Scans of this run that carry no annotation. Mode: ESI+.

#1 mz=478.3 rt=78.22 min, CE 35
337.3 (100), 460.2 (5)

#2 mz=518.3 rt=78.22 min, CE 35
184.0 (45), 500.3 (100)

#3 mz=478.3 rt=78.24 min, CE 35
337.2 (36), 338.3 (100), 461.3 (6)

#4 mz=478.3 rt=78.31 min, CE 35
337.3 (100), 460.2 (4)

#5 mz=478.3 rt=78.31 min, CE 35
337.3 (78), 338.3 (100), 460.2 (4), 461.2 (6)

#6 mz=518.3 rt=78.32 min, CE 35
184.0 (44), 500.4 (100)

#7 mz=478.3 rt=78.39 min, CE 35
337.2 (100), 460.2 (5)

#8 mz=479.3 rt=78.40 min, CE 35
337.3 (37), 338.2 (100), 461.2 (5)

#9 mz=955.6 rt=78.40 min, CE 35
337.3 (50), 478.1 (100)

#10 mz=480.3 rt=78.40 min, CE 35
337.3 (31), 338.3 (49), 339.4 (100), 462.2 (7)

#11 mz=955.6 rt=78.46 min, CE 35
337.2 (62), 478.1 (100)

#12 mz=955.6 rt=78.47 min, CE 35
337.2 (42), 338.3 (8), 478.1 (100), 479.1 (26)

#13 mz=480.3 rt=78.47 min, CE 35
337.2 (34), 338.3 (62), 339.3 (100), 462.2 (5)

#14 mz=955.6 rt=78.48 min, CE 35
337.4 (23), 338.2 (64), 339.6 (15), 420.4 (5), 462.4 (6), 478.0 (99), 479.2 (76), 480.2 (100), 541.4 (19), 580.4 (5), 666.6 (7), 711.5 (6), 765.3 (15), 912.6 (5), 938.6 (16)

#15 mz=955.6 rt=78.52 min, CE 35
337.2 (49), 478.2 (100)

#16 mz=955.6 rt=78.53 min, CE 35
337.2 (52), 338.3 (8), 478.1 (100), 479.0 (20)

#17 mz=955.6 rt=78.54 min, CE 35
337.2 (50), 338.2 (53), 339.3 (13), 460.3 (4), 478.1 (53), 479.1 (100), 480.3 (21), 507.5 (7), 699.4 (8), 724.5 (5), 747.6 (6), 897.6 (5)

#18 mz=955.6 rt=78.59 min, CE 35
337.3 (64), 338.3 (11), 478.1 (100), 479.2 (13)

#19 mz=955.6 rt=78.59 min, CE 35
337.3 (34), 338.3 (31), 339.2 (6), 343.5 (6), 464.3 (5), 478.1 (100), 479.2 (95), 480.0 (46), 763.3 (6), 795.6 (9)

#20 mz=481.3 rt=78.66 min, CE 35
337.2 (6), 338.3 (65), 339.3 (29), 340.3 (100), 463.4 (6)

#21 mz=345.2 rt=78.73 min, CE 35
146.1 (8), 146.9 (5), 163.0 (7), 182.9 (4), 234.9 (6), 255.4 (8), 257.1 (8), 273.1 (18), 281.2 (6), 288.9 (5), 291.2 (100), 297.0 (7), 302.2 (5), 308.2 (6), 309.1 (63), 325.2 (7), 326.3 (61), 327.3 (100)

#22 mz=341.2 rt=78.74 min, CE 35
134.9 (6), 247.2 (5), 323.2 (100)

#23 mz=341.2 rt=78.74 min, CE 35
307.3 (5), 325.2 (100)

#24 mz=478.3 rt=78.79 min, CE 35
337.2 (100)

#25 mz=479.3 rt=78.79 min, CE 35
337.3 (61), 338.2 (100), 461.3 (5)

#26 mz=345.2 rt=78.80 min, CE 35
291.2 (100), 309.2 (29), 326.1 (24), 327.2 (62)

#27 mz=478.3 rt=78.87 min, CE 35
337.2 (100), 460.3 (5)

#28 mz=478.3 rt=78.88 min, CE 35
337.3 (46), 338.2 (100), 461.2 (5)

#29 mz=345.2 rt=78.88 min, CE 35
237.1 (5), 291.1 (100), 309.2 (19), 326.3 (28), 327.2 (37)

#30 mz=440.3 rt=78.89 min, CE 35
268.5 (5), 291.0 (5), 298.1 (6), 299.4 (71), 358.0 (9), 360.3 (5), 376.4 (4), 378.6 (8), 380.3 (14), 394.1 (6), 404.1 (11), 422.1 (100), 423.2 (5), 431.1 (6)

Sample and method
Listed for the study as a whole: Daucus carota, Capsicum annuum, Malus pumila, Brassica oleracea var. italica
Acquired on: LTQ-FT (Thermo Fisher Scientific)
Run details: isolate: KDRI2022_SE62_KP006; organism: Solanum melongena; tissue: fruit
Dataset: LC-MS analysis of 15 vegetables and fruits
